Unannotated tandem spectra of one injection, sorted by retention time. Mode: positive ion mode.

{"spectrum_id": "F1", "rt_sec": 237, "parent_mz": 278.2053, "x": [102.0216,141.0624,156.0826,191.0776,195.9114,203.1134,211.2166,213.0769,217.1180,221.0402,224.9946,256.0802,266.7134,276.1362], "int": [76,70,73,92,71,71,100,70,83,77,70,77,79,92]}

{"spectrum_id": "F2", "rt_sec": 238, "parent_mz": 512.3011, "x": [253.1723,310.1936,324.2035,325.2173,352.2010,400.2096,408.2747,424.2260,434.2757,440.2862,441.2770,468.2851,469.2875,470.2820], "int": [16,18,21,25,17,18,18,16,18,45,26,100,32,20]}

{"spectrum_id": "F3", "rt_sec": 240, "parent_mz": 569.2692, "x": [149.0549,160.9769,230.9961,270.1289,445.9687,456.2462,458.2636,481.2595,487.2986,501.1174,507.2417,509.2594,567.2567,569.2742], "int": [10,11,11,13,12,13,13,14,18,10,14,12,13,100]}

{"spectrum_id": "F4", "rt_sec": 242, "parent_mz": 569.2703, "x": [337.0782,349.9350,393.2207,407.1816,456.2444,469.2569,481.2171,509.2494,510.2553,523.2358,527.9976,541.2808,567.2418,569.2734], "int": [7,7,7,7,9,8,13,9,10,9,7,13,10,100]}

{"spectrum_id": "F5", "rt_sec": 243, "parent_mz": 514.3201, "x": [223.1214,265.1704,292.1776,320.1759,324.1996,352.2047,366.2185,398.2385,422.2754,434.2793,440.2935,450.2691,468.2793,469.2858], "int": [22,19,19,19,28,21,31,18,25,26,26,30,100,26]}

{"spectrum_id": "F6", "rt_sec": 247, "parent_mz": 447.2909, "x": [104.8927,109.1009,132.0385,156.0351,200.0764,211.2018,271.2415,285.2393,286.2418,340.2230,353.2177,357.2588,414.2494,447.2958], "int": [10,10,11,10,11,26,10,80,22,10,12,15,12,100]}

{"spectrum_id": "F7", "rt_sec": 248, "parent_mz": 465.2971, "x": [123.1135,189.0442,211.2079,237.0277,285.2439,286.2430,292.1402,303.2503,304.2559,313.0114,345.1026,425.3158,447.2937,457.2607], "int": [5,6,44,5,100,29,6,51,7,6,6,5,10,7]}

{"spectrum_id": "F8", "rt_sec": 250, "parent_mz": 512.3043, "x": [341.2494,344.1927,354.2035,355.2059,356.1584,365.1127,376.2211,382.1928,434.2684,440.2858,468.2840,468.3265,469.3024,512.3094], "int": [1,2,3,1,2,1,1,1,1,1,3,1,1,100]}

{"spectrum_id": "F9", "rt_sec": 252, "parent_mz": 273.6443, "x": [125.0312,131.0028,134.9939,137.0201,147.0273,156.0378,207.0015,226.0426,227.0254,252.1309,253.1366,254.1261,261.1323,263.1328], "int": [11,19,9,9,14,26,9,11,9,100,10,9,40,10]}

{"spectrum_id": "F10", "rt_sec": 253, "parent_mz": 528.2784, "x": [135.0847,248.1226,273.8457,284.0493,286.1286,297.1701,355.2204,395.1833,417.2539,496.3181,507.7247,525.2849,526.3253,528.2825], "int": [12,10,10,12,9,10,9,9,16,9,10,14,23,100]}

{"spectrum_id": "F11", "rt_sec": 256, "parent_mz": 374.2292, "x": [127.1142,149.0833,164.1070,165.1105,190.0867,217.1236,279.0926,331.1873,345.2286,346.2367,348.2655,353.6668,354.8913,374.2271], "int": [6,9,100,16,8,5,6,6,5,37,6,6,6,12]}

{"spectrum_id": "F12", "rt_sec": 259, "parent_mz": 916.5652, "x": [512.3085,513.3116,514.3199], "int": [100,35,8]}

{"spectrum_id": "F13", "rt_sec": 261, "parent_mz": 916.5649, "x": [418.1786,427.2608,512.3067,513.3127,514.3129], "int": [4,5,100,57,10]}

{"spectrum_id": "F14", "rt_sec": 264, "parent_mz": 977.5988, "x": [164.1096,299.0530,346.2397,353.2552,360.2134,374.2305,375.2347,411.8803,473.2950,487.2970,490.3327,512.3068,513.3069,609.4454], "int": [16,9,17,7,7,32,13,7,11,8,14,100,43,8]}

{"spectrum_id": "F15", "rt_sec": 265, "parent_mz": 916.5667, "x": [135.0040,164.1118,404.1845,425.2380,427.2494,442.9613,455.2466,512.3066,513.3190,514.3129,515.3252,573.4382,688.4636,914.4742], "int": [10,10,9,12,8,8,11,100,54,12,8,9,14,8]}

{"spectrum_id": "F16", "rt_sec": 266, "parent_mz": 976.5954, "x": [164.1064,165.1089,346.2427,360.2118,374.2342,375.2347,473.2996,487.2849,490.3229,512.3073,513.3109,518.1700,797.9819,974.5402], "int": [17,11,9,11,44,10,10,13,9,100,34,8,8,10]}

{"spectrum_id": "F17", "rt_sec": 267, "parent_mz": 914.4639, "x": [307.0532,318.1184,326.1595,386.2185,440.2774,451.2251,512.3086,513.3104,534.1829,643.4164,688.4630,773.9494,837.3860,914.4633], "int": [11,11,11,10,10,20,100,20,10,10,21,11,11,20]}

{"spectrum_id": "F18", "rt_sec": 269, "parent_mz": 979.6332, "x": [164.1097,165.1103,308.1939,332.2272,346.2357,346.2711,348.2475,360.2140,374.2330,375.2362,473.2956,490.3266,512.3097,513.3088], "int": [18,10,7,8,53,10,7,6,100,20,21,21,25,10]}

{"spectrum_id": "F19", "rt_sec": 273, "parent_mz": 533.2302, "x": [134.0654,135.0450,135.0634,138.0915,140.0579,166.0849,174.0503,219.1077,250.0959,338.1654,530.2766,530.3209,531.3126,533.2369], "int": [7,6,10,6,6,9,6,8,6,7,9,8,9,100]}

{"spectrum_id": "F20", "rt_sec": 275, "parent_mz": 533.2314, "x": [109.0640,138.0903,166.0885,282.8887,344.2104,353.2664,354.2690,362.2303,365.1447,411.2477,433.0662,474.0089,497.2626,531.3185], "int": [53,61,100,42,54,57,58,77,45,43,43,44,65,47]}

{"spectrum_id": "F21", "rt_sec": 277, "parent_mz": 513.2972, "x": [118.0877,165.1228,202.0608,228.1358,320.1658,344.2131,353.2653,390.9877,398.2071,400.2094,412.2260,431.1295,482.2991,513.3029], "int": [7,7,8,7,8,7,10,7,8,24,14,8,13,100]}

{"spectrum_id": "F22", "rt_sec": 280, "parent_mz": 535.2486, "x": [114.0559,135.0423,167.0737,167.0942,204.1122,237.0798,275.2239,393.0944,405.8940,450.2681,473.2687,499.2750,500.2770,535.2535], "int": [5,7,7,8,5,5,5,6,5,5,8,6,6,100]}

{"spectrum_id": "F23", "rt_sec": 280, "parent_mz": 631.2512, "x": [145.0956,285.2387,405.0087,411.0607,432.1579,435.7469,473.3658,479.2534,509.2542,510.2592,536.2795,538.2476,603.2683,631.2565], "int": [6,7,6,6,6,7,6,7,17,6,8,7,10,100]}

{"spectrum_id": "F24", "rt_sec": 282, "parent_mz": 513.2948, "x": [164.1093,170.0377,171.0243,191.1125,202.0656,204.0571,348.1773,382.1996,400.2143,412.2250,414.2186,457.7292,481.2391,513.3011], "int": [6,7,11,7,15,10,6,8,21,32,17,6,10,100]}

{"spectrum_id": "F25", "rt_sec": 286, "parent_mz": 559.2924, "x": [202.0532,279.1934,303.0948,304.0934,308.0732,407.2017,414.2619,415.2694,426.2295,458.2501,481.7043,515.3073,557.3283,559.2982], "int": [3,3,5,5,3,2,17,7,6,9,2,3,3,100]}

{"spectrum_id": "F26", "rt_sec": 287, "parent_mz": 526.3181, "x": [123.0395,222.1208,238.1410,246.1483,313.1489,412.6963,427.2549,441.2213,444.1136,457.2354,467.2226,503.1992,524.3084,526.3252], "int": [10,8,8,8,9,8,10,9,8,8,9,9,43,100]}

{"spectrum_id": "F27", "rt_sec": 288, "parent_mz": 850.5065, "x": [185.0176,215.1697,245.1393,269.1390,305.1770,319.1837,406.2230,473.2234,527.3445,543.3815,616.4444,641.2632,847.4330,850.5185], "int": [9,10,10,9,9,8,10,9,9,10,9,9,10,100]}

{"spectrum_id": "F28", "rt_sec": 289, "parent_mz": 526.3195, "x": [165.0719,222.1323,223.1319,271.1048,282.1325,306.1401,344.1928,361.2455,389.2435,390.2374,396.2083,496.5462,524.3109,526.3258], "int": [1,1,1,2,1,2,2,4,1,2,2,1,5,100]}

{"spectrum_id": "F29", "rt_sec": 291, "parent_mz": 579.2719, "x": [133.1042,166.0844,171.0215,248.1050,249.0153,341.0567,353.2684,422.1967,434.2383,444.2533,499.2189,541.2797,577.2675,579.2792], "int": [10,14,9,10,9,16,39,10,9,10,9,10,19,100]}

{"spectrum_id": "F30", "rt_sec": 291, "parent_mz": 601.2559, "x": [189.0120,198.9727,270.9880,300.0697,360.2606,371.1680,408.0909,452.2858,479.2074,505.1573,512.2154,523.1968,542.2892,601.2631], "int": [9,8,16,7,7,7,8,8,7,8,8,8,8,100]}

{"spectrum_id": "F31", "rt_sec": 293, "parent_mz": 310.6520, "x": [121.0651,161.0982,195.9560,224.0645,231.0629,240.1022,258.1128,274.1726,276.1205,279.1097,281.1545,288.1489,289.7146,290.1596], "int": [100,22,20,29,18,69,34,18,18,17,53,17,19,63]}

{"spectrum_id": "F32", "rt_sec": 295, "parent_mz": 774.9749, "x": [334.1740,336.2684,522.0589,523.2628,523.3152,523.6920,523.8168,524.3197,524.8179,525.8485,526.3203,526.8165,771.4615], "int": [5,5,4,7,100,5,77,35,11,5,13,4,4]}

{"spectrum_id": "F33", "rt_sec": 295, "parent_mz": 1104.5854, "x": [378.1023,414.1652,526.3230,527.3298,528.3266,542.2809,601.2601,602.2621,604.2708,605.2864,606.2917,790.8837,1099.5752,1104.6002], "int": [9,9,100,35,21,13,18,15,11,23,14,8,10,20]}

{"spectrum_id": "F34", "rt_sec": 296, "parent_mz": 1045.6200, "x": [526.3282,542.2991,542.3904,543.3011,544.3018,548.3011], "int": [12,100,5,27,12,7]}

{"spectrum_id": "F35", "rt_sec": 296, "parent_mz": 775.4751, "x": [432.2512,523.3150,523.8170,524.3185,524.8220,525.3146,526.3203], "int": [4,100,59,26,9,9,5]}

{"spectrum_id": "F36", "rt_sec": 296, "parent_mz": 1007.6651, "x": [164.1066,165.1087,346.2373,347.2406,374.2327,375.2359,487.3159,488.3182,504.3434,505.3447,526.3226], "int": [30,4,34,9,100,28,20,9,7,5,4]}

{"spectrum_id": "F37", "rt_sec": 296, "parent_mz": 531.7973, "x": [121.0657,164.1061,187.0826,223.1359,246.1448,254.0636,349.1740,353.6889,374.2303,377.1264,527.3122,528.3290,529.3364,531.8017], "int": [9,44,9,13,8,8,9,10,26,8,9,100,85,26]}

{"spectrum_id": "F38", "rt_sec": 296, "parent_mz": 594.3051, "x": [122.0527,164.1067,205.1595,262.0998,282.9878,285.2446,374.2305,423.2055,526.3232,527.3246,528.3223,548.3068,549.3020,574.2911], "int": [4,8,4,4,5,5,4,5,100,32,6,13,8,5]}

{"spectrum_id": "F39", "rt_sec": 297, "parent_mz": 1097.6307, "x": [526.3253,526.4263,527.3287,528.3186,528.4138,548.3069,550.2775,566.3000,588.2891,589.2911,594.3085,595.2557,595.3123,597.2773], "int": [100,5,28,5,5,15,5,5,6,7,32,10,11,5]}

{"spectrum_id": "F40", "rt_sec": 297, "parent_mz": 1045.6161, "x": [526.3266,527.3282,542.2981,543.2987,544.2991,548.2992], "int": [17,4,100,27,11,4]}

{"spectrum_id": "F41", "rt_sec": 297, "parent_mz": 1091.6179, "x": [406.1678,526.3222,527.3242,542.2914,548.2979,560.2953,561.3042,586.2809,587.3294,588.2956,589.3008,594.3071,1045.6200,1046.6268], "int": [25,100,25,25,15,27,12,14,9,41,20,24,16,22]}

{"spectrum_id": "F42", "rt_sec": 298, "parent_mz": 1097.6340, "x": [526.3233,526.4180,527.3254,528.3309,543.2963,548.3120,549.3011,589.3024,591.2797,592.2763,594.3098,595.3121,597.2358,1047.6224], "int": [100,5,34,7,7,9,5,4,5,4,29,11,4,4]}

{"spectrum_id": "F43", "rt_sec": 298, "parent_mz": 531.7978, "x": [161.0568,164.1073,186.0920,220.0294,223.0231,304.1005,346.2384,392.1933,418.6871,428.2628,527.3283,528.3290,529.3342,531.8002], "int": [10,41,8,8,7,7,14,7,7,7,10,100,53,26]}

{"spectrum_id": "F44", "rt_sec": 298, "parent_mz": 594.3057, "x": [164.1070,230.0838,247.0618,269.1912,278.1527,374.2291,385.1712,526.3256,526.4287,527.3303,528.3281,531.2786,548.2949,549.3069], "int": [6,6,5,6,6,13,6,100,6,38,7,7,10,7]}

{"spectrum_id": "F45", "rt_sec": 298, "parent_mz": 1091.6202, "x": [360.1561,378.1679,406.1666,407.1656,526.3223,527.3280,542.2908,560.2971,561.3027,588.2923,589.2974,594.3071,1046.6365,1047.6162], "int": [15,12,42,17,100,26,22,31,17,58,24,17,14,13]}

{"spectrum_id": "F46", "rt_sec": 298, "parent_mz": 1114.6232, "x": [366.1665,374.2416,440.1144,523.7186,526.3250,527.3262,528.3250,548.3017,562.2692,606.2836,611.2997,612.3062,613.3142,614.3123], "int": [6,7,7,7,100,34,8,10,6,16,38,14,9,7]}

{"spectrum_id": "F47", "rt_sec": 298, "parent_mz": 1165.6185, "x": [366.0600,416.1833,526.3247,527.3275,528.3273,587.2408,639.2092,657.3073,658.2929,659.3748,660.3500,662.3055,663.2267,663.3116], "int": [8,7,100,38,8,8,9,10,8,11,12,22,11,9]}

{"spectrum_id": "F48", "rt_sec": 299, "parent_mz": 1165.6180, "x": [525.0989,526.3250,527.3265,548.3092,581.2587,612.2971,631.2717,657.2816,659.3640,660.3599,662.3008,663.3049,663.3726,896.4515], "int": [6,100,40,6,7,7,7,8,11,11,11,7,8,6]}

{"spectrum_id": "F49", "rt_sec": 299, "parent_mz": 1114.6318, "x": [301.1104,329.1772,432.7580,526.3236,527.3282,542.3083,548.3005,605.2651,606.2818,611.2994,612.3062,612.4399,615.2612,616.2714], "int": [7,7,6,100,28,6,7,8,8,44,9,8,7,6]}

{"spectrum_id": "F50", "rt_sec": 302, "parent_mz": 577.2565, "x": [135.0068,166.0865,243.0668,254.2151,264.1241,435.1320,518.2937,526.3375,527.3442,530.7551,535.2609,541.2889,575.3324,577.2639], "int": [9,13,9,9,13,13,9,10,12,11,10,12,34,100]}

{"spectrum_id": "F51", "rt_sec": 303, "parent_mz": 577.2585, "x": [138.0870,153.0525,166.0859,182.0376,248.0919,264.1224,313.2806,353.2541,435.1374,502.8490,549.2683,575.2410,575.3287,577.2636], "int": [6,8,7,6,12,8,6,6,6,5,5,7,18,100]}

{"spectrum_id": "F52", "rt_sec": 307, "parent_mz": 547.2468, "x": [135.0419,153.0567,175.0337,220.0999,270.0741,358.2359,416.2062,434.1566,487.7300,487.7784,511.2762,512.2784,538.5032,547.2534], "int": [4,5,5,4,6,5,4,4,4,4,4,6,4,100]}

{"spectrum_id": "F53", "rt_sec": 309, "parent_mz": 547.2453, "x": [120.0442,135.0464,152.0741,270.0763,271.0795,288.0814,383.1631,398.2230,420.7316,497.2673,511.2785,512.2742,523.7991,545.2988], "int": [46,57,54,45,35,40,48,41,34,37,100,56,37,46]}

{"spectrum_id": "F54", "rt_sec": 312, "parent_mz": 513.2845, "x": [112.9565,164.1101,209.1145,226.1698,232.0926,263.2331,376.3187,383.2020,399.2370,400.2102,401.2210,425.1870,510.2825,511.2878], "int": [19,31,24,26,31,24,21,20,19,90,38,20,100,79]}

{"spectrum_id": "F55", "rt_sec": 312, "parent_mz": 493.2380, "x": [149.0854,156.0211,158.0192,164.1071,165.1138,169.1279,181.1075,271.0654,332.2202,333.2274,360.2181,361.2160,374.2315,380.1975], "int": [14,11,14,100,10,9,9,10,45,19,50,24,13,11]}

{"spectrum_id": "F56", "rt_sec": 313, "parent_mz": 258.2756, "x": [128.0734,176.9627,178.9505,188.1435,197.9780,199.9986,215.9389,236.0009,238.9564,240.0185,243.1975,256.1191,256.3001,258.2785], "int": [5,6,7,7,5,5,6,6,5,5,8,5,12,100]}

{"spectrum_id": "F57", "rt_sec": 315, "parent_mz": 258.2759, "x": [127.9631,134.9654,158.9671,174.1003,178.1133,188.1709,191.9393,219.2050,228.1336,228.9396,236.1263,241.1387,256.2657,258.2783], "int": [6,5,6,6,5,6,5,5,6,5,6,6,7,100]}

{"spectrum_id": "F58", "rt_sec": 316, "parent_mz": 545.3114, "x": [135.0452,160.0753,168.9572,234.0713,334.2365,402.2015,424.4860,432.2704,433.2727,482.4980,527.3104,542.3124,543.3199,545.3195], "int": [7,4,5,6,10,5,5,13,6,5,6,7,5,100]}

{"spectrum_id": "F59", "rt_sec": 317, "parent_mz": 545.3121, "x": [234.0749,274.2102,287.2088,289.1136,334.2333,335.2458,414.2621,432.2748,433.2741,488.2267,499.5095,527.3102,528.3090,545.3192], "int": [5,2,2,3,5,3,4,10,7,2,2,5,5,100]}

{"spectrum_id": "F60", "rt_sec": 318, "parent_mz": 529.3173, "x": [139.1110,158.0256,161.0157,168.0973,257.0710,318.6705,352.1739,418.3358,428.2734,433.2411,491.1455,526.3259,527.3256,529.3251], "int": [9,11,10,11,10,9,10,10,21,9,9,37,43,100]}

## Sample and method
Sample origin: Cyanobacteria
Instrument: maXis
Preparation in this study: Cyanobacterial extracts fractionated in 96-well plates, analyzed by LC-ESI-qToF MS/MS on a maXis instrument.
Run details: method: LC-ESI-qToF MS/MS, maXis
Dataset: Cyanobacteria
